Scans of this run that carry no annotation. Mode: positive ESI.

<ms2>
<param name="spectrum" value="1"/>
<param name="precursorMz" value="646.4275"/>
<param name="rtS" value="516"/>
<x>177.110 184.888 200.946 226.952 267.178 294.709 328.184 337.105 447.296 620.427 639.579 643.362 643.414 643.479 643.611 643.948 644.454 646.430</x>
<I>3 6 4 6 3 3 3 35 3 4 3 3 4 3 7 4 12 100</I>
</ms2>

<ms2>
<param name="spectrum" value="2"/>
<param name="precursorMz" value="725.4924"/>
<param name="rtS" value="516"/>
<x>87.044 101.100 108.088 117.094 157.121 175.133 200.121 233.178 456.835 531.326 654.955 685.436 686.447 704.473 704.968 705.471 722.484 725.491</x>
<I>52 19 18 30 16 16 17 27 17 25 16 16 18 43 46 22 18 100</I>
</ms2>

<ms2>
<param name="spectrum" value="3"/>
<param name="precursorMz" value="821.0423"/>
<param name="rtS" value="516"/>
<x>226.954 229.108 256.169 751.524 777.542 785.538 786.031 786.542 787.044 787.542 788.045 788.552 807.873 818.554</x>
<I>5 3 3 3 4 15 6 100 59 30 19 4 3 4</I>
</ms2>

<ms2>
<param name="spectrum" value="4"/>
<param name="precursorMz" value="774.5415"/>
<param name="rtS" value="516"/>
<x>99.081 117.090 175.134 186.125 215.145 226.951 233.175 244.164 273.187 389.251 445.280 447.293 448.292 505.333 621.421 771.516 772.021 772.534</x>
<I>70 70 62 96 64 45 38 74 78 42 38 36 37 41 35 100 83 45</I>
</ms2>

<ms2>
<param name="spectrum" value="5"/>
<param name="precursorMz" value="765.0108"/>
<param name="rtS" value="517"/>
<x>87.044 108.086 115.077 117.091 157.127 175.133 204.154 226.952 291.222 337.106 727.483 727.975 728.484 744.853 745.180 745.518 745.856 765.005</x>
<I>42 23 24 26 23 21 21 36 24 23 55 69 38 73 100 79 44 50</I>
</ms2>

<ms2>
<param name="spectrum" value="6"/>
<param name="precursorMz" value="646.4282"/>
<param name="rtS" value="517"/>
<x>80.947 90.976 158.966 184.890 216.915 226.944 337.055 337.106 338.112 443.305 488.325 567.449 601.430 623.421 643.149 643.934 644.449 646.429</x>
<I>3 3 2 4 3 3 2 16 2 2 2 3 2 3 3 5 7 100</I>
</ms2>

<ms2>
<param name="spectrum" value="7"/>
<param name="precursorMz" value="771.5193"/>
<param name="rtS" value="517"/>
<x>115.075 117.092 186.126 226.953 233.175 244.166 273.191 331.229 389.253 447.298 505.332 679.462 744.849 745.183 745.514 745.842 748.523 771.520</x>
<I>9 28 21 14 9 12 10 12 16 10 12 13 14 31 23 11 10 100</I>
</ms2>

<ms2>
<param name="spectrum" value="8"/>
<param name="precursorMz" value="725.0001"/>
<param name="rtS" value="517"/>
<x>81.033 87.042 108.094 115.076 117.088 226.948 233.175 261.172 475.295 675.446 681.484 683.125 690.502 704.460 704.991 705.472 722.479 724.989</x>
<I>18 30 17 16 26 39 22 21 14 15 15 16 16 30 20 15 15 100</I>
</ms2>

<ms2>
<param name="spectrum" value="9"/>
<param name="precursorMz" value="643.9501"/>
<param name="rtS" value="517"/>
<x>83.086 90.977 158.960 216.920 226.926 226.954 325.194 337.125 338.107 353.231 623.415 640.411 640.916 641.425 641.909 641.977 642.114 643.943</x>
<I>20 41 22 21 22 32 22 34 50 23 22 96 100 56 28 33 22 55</I>
</ms2>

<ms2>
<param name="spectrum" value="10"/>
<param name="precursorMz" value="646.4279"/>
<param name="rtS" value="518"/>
<x>117.091 157.122 162.895 184.890 206.139 230.990 332.965 337.104 358.159 365.119 446.799 571.921 643.901 643.951 644.404 644.449 644.581 646.432</x>
<I>3 4 2 4 4 2 2 28 2 2 2 2 2 6 3 3 2 100</I>
</ms2>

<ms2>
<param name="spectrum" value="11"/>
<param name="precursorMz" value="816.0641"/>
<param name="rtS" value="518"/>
<x>184.889 226.955 233.176 546.836 563.378 586.330 609.798 785.527 786.034 786.537 787.040 787.538 813.576 813.705 813.995 814.434 814.541 816.064</x>
<I>8 12 6 6 7 4 4 9 14 59 44 8 7 5 4 7 10 100</I>
</ms2>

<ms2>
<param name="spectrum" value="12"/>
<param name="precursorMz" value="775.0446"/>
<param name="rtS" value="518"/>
<x>117.091 175.131 186.122 215.145 244.164 273.186 302.205 331.231 389.247 447.300 621.416 679.451 748.520 771.516 772.019 772.522 773.025 773.530</x>
<I>13 6 8 15 15 6 10 5 8 6 7 7 8 100 83 41 23 6</I>
</ms2>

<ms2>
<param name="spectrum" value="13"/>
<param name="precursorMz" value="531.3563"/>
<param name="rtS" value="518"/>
<x>90.976 115.080 128.949 158.964 184.887 204.156 215.145 226.954 305.864 341.220 350.212 351.238 414.775 466.304 486.743 496.353 529.333 529.379</x>
<I>55 19 25 29 28 26 22 100 22 22 20 25 30 28 22 24 32 46</I>
</ms2>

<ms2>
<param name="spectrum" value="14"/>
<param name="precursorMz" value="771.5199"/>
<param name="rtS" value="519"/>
<x>99.080 215.143 226.950 243.157 244.166 273.186 362.927 561.357 566.883 744.838 745.177 745.503 745.843 748.515 749.011 769.039 769.538 771.519</x>
<I>4 8 5 3 3 4 3 3 3 4 10 10 5 3 4 12 4 100</I>
</ms2>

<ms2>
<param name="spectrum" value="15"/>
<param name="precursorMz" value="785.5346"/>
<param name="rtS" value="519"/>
<x>117.091 158.965 175.138 214.141 226.950 302.208 360.252 365.137 389.267 447.292 505.342 563.366 679.458 745.176 776.051 783.064 783.564 785.537</x>
<I>5 2 3 2 4 2 3 9 3 3 2 2 3 3 2 3 3 100</I>
</ms2>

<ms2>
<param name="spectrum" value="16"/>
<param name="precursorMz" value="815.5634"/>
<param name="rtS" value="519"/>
<x>90.975 136.853 200.954 226.953 574.910 579.960 690.725 763.426 785.538 786.048 786.539 787.027 787.360 787.552 812.566 813.082 813.591 815.563</x>
<I>2 2 4 7 2 2 2 2 5 9 13 6 2 2 2 6 6 100</I>
</ms2>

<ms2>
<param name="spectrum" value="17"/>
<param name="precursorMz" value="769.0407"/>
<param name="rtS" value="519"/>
<x>90.978 117.089 215.144 226.952 233.182 362.919 634.870 720.003 744.848 745.182 745.516 745.853 747.522 748.518 749.009 749.510 765.508 769.037</x>
<I>21 18 22 29 20 18 17 17 100 94 50 33 18 42 33 31 25 18</I>
</ms2>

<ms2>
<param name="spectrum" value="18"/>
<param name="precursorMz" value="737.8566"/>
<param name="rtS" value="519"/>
<x>99.082 117.091 157.121 175.133 226.945 267.181 409.267 437.279 438.291 447.294 467.310 496.319 505.323 525.352 525.851 554.376 563.378 735.450</x>
<I>34 30 23 29 35 25 49 24 33 29 30 26 25 28 46 44 31 100</I>
</ms2>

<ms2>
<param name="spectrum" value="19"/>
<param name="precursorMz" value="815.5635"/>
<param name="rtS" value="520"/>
<x>175.132 200.951 216.925 226.954 273.188 273.696 389.243 430.914 445.282 661.888 785.174 785.517 786.046 786.530 787.037 813.070 813.581 815.563</x>
<I>3 2 1 5 2 3 2 2 2 2 2 2 4 5 3 3 6 100</I>
</ms2>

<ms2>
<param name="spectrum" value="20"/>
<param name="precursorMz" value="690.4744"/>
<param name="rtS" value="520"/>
<x>90.977 133.983 157.124 179.112 200.122 206.139 215.069 337.106 365.890 420.879 475.305 488.864 497.355 556.765 585.399 663.137 671.076 690.475</x>
<I>5 5 5 4 4 4 4 4 4 9 5 6 4 6 4 4 4 100</I>
</ms2>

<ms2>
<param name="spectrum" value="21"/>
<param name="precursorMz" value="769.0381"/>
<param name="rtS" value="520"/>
<x>184.892 226.955 362.928 634.818 719.478 744.765 744.845 745.181 745.509 745.845 746.189 748.520 749.012 749.520 750.021 765.546 765.994 769.029</x>
<I>15 34 11 12 13 15 65 100 44 35 17 54 37 15 16 12 15 32</I>
</ms2>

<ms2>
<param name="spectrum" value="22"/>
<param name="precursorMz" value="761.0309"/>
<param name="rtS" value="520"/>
<x>87.044 158.964 184.886 200.125 200.954 216.924 226.943 261.167 337.103 353.878 421.230 727.475 727.972 748.505 757.002 757.332 757.507 758.020</x>
<I>79 17 21 16 17 23 17 14 20 15 12 26 24 16 37 13 100 34</I>
</ms2>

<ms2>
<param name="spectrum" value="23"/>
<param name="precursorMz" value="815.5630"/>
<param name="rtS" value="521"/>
<x>213.109 215.147 226.954 244.164 346.783 447.287 505.332 619.403 650.905 719.482 737.507 786.543 805.061 812.590 813.081 813.591 813.854 815.562</x>
<I>1 2 2 1 1 1 1 1 1 1 1 1 1 1 6 6 1 100</I>
</ms2>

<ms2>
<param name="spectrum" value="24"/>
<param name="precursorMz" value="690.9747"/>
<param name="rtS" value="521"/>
<x>82.035 99.079 158.964 200.956 226.953 337.100 352.897 376.799 390.276 420.878 430.916 460.266 621.454 659.439 667.805 687.462 688.992 690.978</x>
<I>6 6 5 6 6 4 6 6 5 4 4 4 6 4 4 6 9 100</I>
</ms2>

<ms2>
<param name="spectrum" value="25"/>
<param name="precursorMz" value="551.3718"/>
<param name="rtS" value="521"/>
<x>80.949 113.136 177.107 184.890 186.126 190.908 226.949 238.168 281.140 282.281 296.266 298.356 299.349 476.065 511.282 539.370 549.377 551.376</x>
<I>5 4 6 6 5 4 5 4 4 6 5 7 6 4 4 6 4 100</I>
</ms2>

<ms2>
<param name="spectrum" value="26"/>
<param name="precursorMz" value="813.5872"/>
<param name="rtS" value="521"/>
<x>117.090 175.137 184.887 186.123 226.950 273.186 302.213 371.241 390.255 414.781 445.279 447.290 503.320 505.324 621.411 679.414 809.560 813.582</x>
<I>25 47 26 18 29 33 19 16 18 17 19 46 17 28 17 18 22 100</I>
</ms2>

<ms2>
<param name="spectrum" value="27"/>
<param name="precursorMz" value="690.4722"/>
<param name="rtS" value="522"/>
<x>90.976 200.121 206.126 216.920 226.951 264.187 505.326 515.306 609.675 622.437 624.843 666.083 669.442 687.149 687.454 687.996 688.497 690.475</x>
<I>3 2 2 2 4 2 2 2 2 2 2 3 3 2 2 2 2 100</I>
</ms2>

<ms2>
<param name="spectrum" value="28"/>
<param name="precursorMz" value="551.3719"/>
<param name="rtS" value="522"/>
<x>90.979 142.936 233.070 244.169 280.267 298.337 313.261 337.099 352.800 431.310 487.388 509.038 511.283 519.652 548.388 548.603 549.334 551.371</x>
<I>4 4 3 5 4 6 3 4 3 3 3 3 4 3 3 3 3 100</I>
</ms2>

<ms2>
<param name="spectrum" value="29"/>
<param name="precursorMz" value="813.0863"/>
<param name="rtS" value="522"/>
<x>117.092 158.965 175.131 226.953 271.148 329.210 389.251 447.296 505.338 563.383 621.420 679.470 735.498 745.507 804.576 805.582 809.540 813.086</x>
<I>20 9 11 12 9 8 14 14 16 11 9 11 9 8 11 9 14 100</I>
</ms2>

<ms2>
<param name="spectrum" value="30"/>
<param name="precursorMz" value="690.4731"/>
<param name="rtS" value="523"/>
<x>157.121 184.887 206.153 226.945 264.202 284.818 293.202 337.101 346.784 394.960 459.291 551.753 554.882 616.225 687.527 687.994 688.503 690.473</x>
<I>3 3 2 2 3 2 3 4 3 2 2 2 2 2 2 8 8 100</I>
</ms2>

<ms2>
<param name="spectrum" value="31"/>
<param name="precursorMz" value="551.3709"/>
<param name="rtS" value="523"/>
<x>81.030 142.934 158.968 163.144 179.182 186.123 216.926 247.840 267.177 273.182 286.152 298.347 305.876 376.301 518.148 519.962 549.426 551.374</x>
<I>3 3 2 2 2 5 3 2 2 3 2 2 3 2 2 2 2 100</I>
</ms2>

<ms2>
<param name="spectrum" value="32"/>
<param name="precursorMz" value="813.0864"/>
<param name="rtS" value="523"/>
<x>117.092 175.133 186.125 226.951 273.182 302.707 329.195 331.212 447.291 505.344 563.374 621.409 679.460 737.498 793.541 795.542 804.553 813.086</x>
<I>42 19 18 22 31 20 22 27 46 42 40 27 37 36 18 18 19 100</I>
</ms2>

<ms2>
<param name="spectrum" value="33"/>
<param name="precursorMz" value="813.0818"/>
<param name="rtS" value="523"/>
<x>117.089 157.104 175.133 244.166 273.183 331.201 389.258 447.295 505.339 561.373 563.377 621.418 679.469 737.495 795.542 805.062 810.621 813.083</x>
<I>30 13 18 20 22 12 12 21 24 12 24 31 17 17 11 14 12 100</I>
</ms2>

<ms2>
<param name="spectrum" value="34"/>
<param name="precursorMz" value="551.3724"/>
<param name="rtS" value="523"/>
<x>117.090 139.073 175.133 184.890 191.029 197.127 206.142 241.117 304.135 320.870 331.225 371.235 409.271 516.825 536.857 539.449 544.043 551.371</x>
<I>3 2 1 3 2 1 1 2 1 1 2 2 1 1 2 2 1 100</I>
</ms2>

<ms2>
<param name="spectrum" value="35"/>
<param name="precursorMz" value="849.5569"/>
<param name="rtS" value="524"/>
<x>226.952 446.888 814.549 815.063 815.425 815.562 816.066 816.565 816.827 817.069 817.570</x>
<I>10 3 7 7 5 100 66 47 3 14 7</I>
</ms2>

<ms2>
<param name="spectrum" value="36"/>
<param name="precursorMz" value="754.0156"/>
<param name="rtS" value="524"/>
<x>87.045 101.098 200.126 226.954 241.106 252.879 315.202 337.106 352.800 359.198 675.959 710.504 710.900 733.484 733.991 734.496 751.514 754.013</x>
<I>60 16 17 19 16 13 11 77 11 11 13 11 13 54 51 22 31 100</I>
</ms2>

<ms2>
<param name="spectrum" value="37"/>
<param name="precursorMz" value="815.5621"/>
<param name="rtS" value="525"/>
<x>175.132 244.166 273.187 447.294 505.334 563.379 621.416 737.504 804.573 805.077 812.074 812.569 813.084 813.590 815.564</x>
<I>1 1 1 1 1 1 1 1 1 1 1 1 4 4 100</I>
</ms2>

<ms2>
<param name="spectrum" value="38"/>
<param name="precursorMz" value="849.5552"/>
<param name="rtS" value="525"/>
<x>184.884 226.951 685.653 805.540 814.546 815.057 815.562 815.963 816.064 816.568 817.063 817.560 845.552 846.587 847.027 847.551</x>
<I>5 10 3 4 9 6 100 4 82 50 22 7 4 5 3 4</I>
</ms2>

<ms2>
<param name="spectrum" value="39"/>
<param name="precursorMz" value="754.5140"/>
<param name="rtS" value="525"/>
<x>87.044 140.959 158.965 226.956 337.103 338.109 355.238 496.834 648.709 704.473 733.493 733.994 734.484 734.993 751.007 751.540 752.511 754.519</x>
<I>49 12 19 15 52 14 12 12 12 13 63 24 19 13 13 13 12 100</I>
</ms2>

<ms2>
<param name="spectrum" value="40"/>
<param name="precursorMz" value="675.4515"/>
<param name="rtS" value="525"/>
<x>99.081 200.948 206.151 211.147 336.930 337.107 364.956 365.053 365.096 365.137 540.898 617.129 631.386 652.443 653.453 672.958 673.476 675.452</x>
<I>5 6 6 6 4 20 4 5 6 49 6 4 5 7 7 5 17 100</I>
</ms2>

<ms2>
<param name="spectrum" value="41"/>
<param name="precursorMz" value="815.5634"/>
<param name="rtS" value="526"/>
<x>117.092 244.167 389.252 447.295 505.343 563.379 621.424 679.467 795.544 812.083 812.588 813.085 813.588 815.563</x>
<I>1 1 1 1 1 1 1 1 1 1 1 4 5 100</I>
</ms2>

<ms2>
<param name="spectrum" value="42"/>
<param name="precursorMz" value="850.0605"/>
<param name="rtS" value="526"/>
<x>226.961 814.551 815.053 815.442 815.559 816.065 816.568 817.060 817.571</x>
<I>5 9 6 4 100 87 50 12 8</I>
</ms2>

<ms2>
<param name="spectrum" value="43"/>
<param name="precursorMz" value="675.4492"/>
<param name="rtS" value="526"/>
<x>157.124 158.958 184.890 200.954 216.920 226.955 264.180 295.191 337.108 338.118 365.133 409.789 527.366 631.395 652.447 672.971 673.474 675.451</x>
<I>7 3 5 8 3 5 3 3 13 3 35 3 3 5 3 6 7 100</I>
</ms2>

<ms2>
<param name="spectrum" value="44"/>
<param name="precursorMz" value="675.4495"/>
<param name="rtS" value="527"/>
<x>157.096 157.125 158.963 200.952 208.064 264.189 322.217 337.105 338.100 365.136 366.136 385.255 623.420 652.453 652.952 672.973 673.482 675.448</x>
<I>3 2 3 3 2 2 2 13 4 19 5 2 3 3 2 4 7 100</I>
</ms2>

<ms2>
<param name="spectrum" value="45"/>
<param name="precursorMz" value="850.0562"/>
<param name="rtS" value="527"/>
<x>807.996 814.552 815.058 815.565 816.065 816.569 817.065</x>
<I>4 11 9 100 56 43 15</I>
</ms2>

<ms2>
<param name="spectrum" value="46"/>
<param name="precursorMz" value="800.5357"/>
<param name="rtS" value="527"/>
<x>115.076 117.092 186.124 226.956 244.165 302.203 360.247 389.256 447.290 505.334 563.377 621.413 677.449 679.464 737.495 777.532 778.040 800.537</x>
<I>27 28 32 17 53 26 15 16 23 19 24 19 15 24 21 19 17 100</I>
</ms2>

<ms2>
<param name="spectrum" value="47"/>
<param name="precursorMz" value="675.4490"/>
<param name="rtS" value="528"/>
<x>157.122 158.964 184.889 206.148 226.949 247.840 293.206 337.106 365.136 366.142 437.894 521.335 527.361 652.446 652.938 672.967 673.464 675.447</x>
<I>4 2 3 2 3 2 2 15 16 4 2 2 2 3 2 5 12 100</I>
</ms2>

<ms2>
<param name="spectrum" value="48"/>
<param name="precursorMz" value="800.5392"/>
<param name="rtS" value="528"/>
<x>115.076 117.089 175.131 186.124 215.144 226.954 244.166 302.205 331.224 389.256 447.287 505.335 621.420 679.468 737.500 745.181 798.571 800.538</x>
<I>9 13 9 9 13 7 11 9 6 11 10 11 8 7 10 7 9 100</I>
</ms2>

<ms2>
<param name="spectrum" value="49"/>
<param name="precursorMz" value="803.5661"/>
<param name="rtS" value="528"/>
<x>117.090 157.122 175.135 186.124 215.146 233.178 244.164 302.207 389.251 505.332 563.385 621.414 737.499 778.041 800.540 801.038 801.542 802.049</x>
<I>9 6 8 9 10 7 8 8 10 7 8 8 8 8 100 78 34 8</I>
</ms2>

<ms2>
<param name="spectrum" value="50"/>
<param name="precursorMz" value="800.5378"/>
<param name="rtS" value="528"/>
<x>101.096 115.073 117.091 157.117 175.133 186.123 226.952 244.164 273.190 360.250 389.249 563.374 679.453 777.529 778.033 798.059 798.561 800.538</x>
<I>4 4 7 4 4 5 7 10 5 5 5 4 6 8 5 10 12 100</I>
</ms2>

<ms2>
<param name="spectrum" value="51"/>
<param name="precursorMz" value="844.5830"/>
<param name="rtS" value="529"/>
<x>158.964 226.950 243.934 365.134 366.143 429.307 814.452 814.548 815.057 815.561 816.066 816.565 822.241 840.899 841.247 841.921 842.244 844.586</x>
<I>14 22 7 19 18 8 8 18 19 94 72 30 8 7 12 8 18 100</I>
</ms2>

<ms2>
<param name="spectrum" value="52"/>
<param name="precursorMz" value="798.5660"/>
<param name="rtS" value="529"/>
<x>87.043 99.082 115.078 158.963 226.950 252.876 365.131 389.258 611.402 621.417 719.486 745.168 748.524 749.029 777.541 778.040 795.541 796.546</x>
<I>27 40 35 26 52 56 27 27 25 29 32 52 27 31 76 100 35 37</I>
</ms2>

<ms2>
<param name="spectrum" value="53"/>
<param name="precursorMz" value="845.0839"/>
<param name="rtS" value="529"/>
<x>184.893 365.135 366.136 389.251 814.566 815.063 815.562 816.065 816.566 817.068 840.560 841.247 841.566 841.900 842.591 843.036 843.560 845.086</x>
<I>10 24 9 5 9 7 48 33 25 6 5 11 11 10 7 7 14 100</I>
</ms2>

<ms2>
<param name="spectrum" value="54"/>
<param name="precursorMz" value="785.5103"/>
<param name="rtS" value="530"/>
<x>87.044 229.141 258.168 346.786 365.133 762.519 763.013 763.485 763.846 764.530 764.885 781.518 782.524 782.997 783.047 783.534 783.872 785.516</x>
<I>4 4 4 4 4 5 5 3 4 8 3 3 4 4 6 9 5 100</I>
</ms2>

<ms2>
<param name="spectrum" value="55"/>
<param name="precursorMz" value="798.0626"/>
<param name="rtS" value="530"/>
<x>87.043 101.097 182.120 184.890 387.236 456.842 563.381 745.174 745.517 748.515 777.535 778.031 778.523 794.033 794.520 795.499 795.546 798.057</x>
<I>21 23 18 29 19 20 20 19 19 24 100 82 42 23 38 19 44 77</I>
</ms2>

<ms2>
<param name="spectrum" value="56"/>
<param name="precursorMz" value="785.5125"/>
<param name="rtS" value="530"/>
<x>87.044 117.094 158.959 184.886 226.951 320.858 745.172 745.525 762.512 763.016 763.524 763.838 764.175 782.522 783.036 783.542 783.860 785.515</x>
<I>7 2 2 2 4 2 2 2 5 5 2 4 3 2 10 12 2 100</I>
</ms2>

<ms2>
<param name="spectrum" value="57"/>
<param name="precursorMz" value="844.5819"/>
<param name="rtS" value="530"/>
<x>87.045 158.970 226.953 336.920 365.135 738.508 757.157 807.984 815.560 816.068 825.891 840.572 840.894 841.241 841.554 842.107 842.611 844.581</x>
<I>2 2 4 2 3 2 3 3 10 6 3 2 3 4 6 6 7 100</I>
</ms2>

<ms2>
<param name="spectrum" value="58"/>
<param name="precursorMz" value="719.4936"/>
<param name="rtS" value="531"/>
<x>87.043 90.976 99.079 175.954 184.886 206.114 226.952 252.875 320.864 443.291 472.832 476.931 679.482 686.699 715.788 716.467 716.816 719.491</x>
<I>9 9 7 6 10 5 11 9 7 5 6 5 5 5 6 8 7 100</I>
</ms2>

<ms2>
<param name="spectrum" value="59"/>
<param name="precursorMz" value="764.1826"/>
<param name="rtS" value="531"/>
<x>87.048 101.070 133.087 158.964 184.894 200.119 216.926 226.951 524.826 727.994 737.504 744.837 745.177 745.423 745.517 745.855 761.781 764.187</x>
<I>8 7 6 13 16 10 13 26 6 6 8 16 21 6 15 14 7 100</I>
</ms2>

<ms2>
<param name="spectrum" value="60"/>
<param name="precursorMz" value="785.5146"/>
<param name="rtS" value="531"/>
<x>87.045 99.079 145.085 203.125 258.165 287.189 733.497 762.516 763.011 763.510 763.859 764.194 764.506 783.041 783.538 783.596 783.869 785.516</x>
<I>5 1 1 1 2 1 1 4 4 2 1 2 1 7 10 1 2 100</I>
</ms2>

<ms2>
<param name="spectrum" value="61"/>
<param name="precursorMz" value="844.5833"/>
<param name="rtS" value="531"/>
<x>117.091 226.954 365.142 366.139 505.330 621.420 815.564 816.062 816.563 822.584 840.893 841.091 841.247 841.565 841.919 842.098 842.611 844.585</x>
<I>2 2 1 1 2 1 3 3 2 1 2 1 1 3 2 5 8 100</I>
</ms2>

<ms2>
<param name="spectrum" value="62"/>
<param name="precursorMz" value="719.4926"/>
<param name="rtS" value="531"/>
<x>117.090 157.124 158.964 184.887 211.143 226.950 362.931 381.307 400.895 430.918 446.798 482.318 514.780 673.218 683.317 698.470 717.008 719.491</x>
<I>3 10 6 5 4 8 3 3 3 3 3 4 5 3 4 4 7 100</I>
</ms2>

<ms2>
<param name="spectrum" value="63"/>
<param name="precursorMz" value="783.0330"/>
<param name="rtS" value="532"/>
<x>81.032 87.044 184.890 200.124 365.140 475.296 733.502 734.497 762.507 763.007 763.522 763.849 764.193 764.532 779.023 779.505 780.547 783.038</x>
<I>15 47 12 12 13 17 16 12 66 47 19 17 18 25 15 20 13 100</I>
</ms2>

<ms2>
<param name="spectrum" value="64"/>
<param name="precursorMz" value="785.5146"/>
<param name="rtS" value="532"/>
<x>87.044 115.074 200.120 203.125 226.950 258.164 733.494 733.999 762.508 763.008 763.516 763.846 764.186 764.530 764.854 783.038 783.549 785.515</x>
<I>6 1 1 1 2 2 1 2 6 4 3 2 2 3 2 11 9 100</I>
</ms2>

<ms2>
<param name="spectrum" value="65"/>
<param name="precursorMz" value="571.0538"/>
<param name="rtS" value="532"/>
<x>117.095 184.892 186.114 226.879 226.952 248.163 267.840 322.202 365.155 371.241 447.293 484.987 551.701 568.566 568.872 569.338 569.427 571.054</x>
<I>2 5 2 2 4 2 2 2 2 2 2 2 2 2 3 2 4 100</I>
</ms2>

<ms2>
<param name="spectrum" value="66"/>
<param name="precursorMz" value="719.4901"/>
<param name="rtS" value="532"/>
<x>90.975 104.993 117.090 157.123 184.887 226.954 242.842 243.936 344.785 461.961 482.746 515.795 588.854 705.815 716.527 717.005 717.511 719.492</x>
<I>2 2 2 4 3 5 2 2 3 2 2 2 2 2 2 4 3 100</I>
</ms2>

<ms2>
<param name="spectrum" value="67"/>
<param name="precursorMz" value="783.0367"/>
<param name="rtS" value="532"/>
<x>81.031 87.045 184.891 186.122 226.953 733.489 739.993 741.017 762.513 763.019 763.514 764.188 764.520 779.487 779.522 780.536 781.529 783.040</x>
<I>13 43 18 10 13 22 11 10 65 40 27 12 11 13 14 10 17 100</I>
</ms2>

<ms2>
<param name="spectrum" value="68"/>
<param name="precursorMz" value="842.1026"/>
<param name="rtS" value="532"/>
<x>117.092 175.132 184.888 226.950 302.213 362.922 365.140 389.256 447.295 505.338 563.375 679.450 833.586 835.563 838.872 839.580 840.231 842.107</x>
<I>23 21 27 57 27 30 25 30 56 35 43 26 27 25 20 48 24 100</I>
</ms2>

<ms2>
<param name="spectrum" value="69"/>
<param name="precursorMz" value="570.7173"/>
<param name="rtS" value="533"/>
<x>81.031 158.963 184.886 215.135 226.954 243.939 244.172 337.105 365.124 410.767 433.974 505.352 545.917 553.941 567.860 568.430 568.867 570.719</x>
<I>3 1 2 1 2 1 1 1 1 1 1 2 1 1 1 1 2 100</I>
</ms2>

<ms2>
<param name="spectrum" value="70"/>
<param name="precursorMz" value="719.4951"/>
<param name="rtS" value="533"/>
<x>81.030 119.103 151.133 215.171 226.951 235.162 340.357 380.258 447.282 488.870 514.793 525.859 574.376 698.475 716.560 717.018 717.517 719.494</x>
<I>2 2 2 2 6 2 2 2 2 2 2 2 2 2 3 7 3 100</I>
</ms2>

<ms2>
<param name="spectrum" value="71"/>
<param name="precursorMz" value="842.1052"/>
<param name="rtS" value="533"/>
<x>175.132 213.106 215.146 226.954 360.245 389.250 447.298 487.309 505.348 563.370 566.884 621.422 634.875 679.454 737.503 795.557 839.567 842.104</x>
<I>19 19 23 97 26 26 30 23 30 36 21 35 24 40 57 21 27 100</I>
</ms2>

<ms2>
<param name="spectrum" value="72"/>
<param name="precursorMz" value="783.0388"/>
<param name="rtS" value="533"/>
<x>87.043 145.083 184.887 216.922 226.950 229.141 337.101 733.486 734.012 762.508 763.017 763.521 763.845 764.015 764.531 779.527 780.514 783.038</x>
<I>37 10 10 11 20 11 10 28 14 45 43 30 14 16 11 16 12 100</I>
</ms2>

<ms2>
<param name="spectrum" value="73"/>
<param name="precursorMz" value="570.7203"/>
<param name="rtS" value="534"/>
<x>99.078 156.095 158.965 175.134 186.124 200.955 226.956 228.825 247.828 248.168 267.181 337.109 389.250 431.924 467.299 563.367 567.379 570.719</x>
<I>1 1 1 1 2 1 2 1 1 1 2 1 1 1 1 1 1 100</I>
</ms2>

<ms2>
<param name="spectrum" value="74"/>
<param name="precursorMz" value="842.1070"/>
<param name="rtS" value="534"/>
<x>101.097 175.136 226.950 233.179 271.150 273.193 389.250 505.332 563.379 566.896 621.412 679.457 737.505 738.506 795.536 796.565 839.572 842.110</x>
<I>9 12 25 15 15 15 12 13 19 9 17 21 14 13 17 11 10 100</I>
</ms2>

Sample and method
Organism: Homo sapiens
Instrument: maXis
Material: feces
Data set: Danone fermentation study
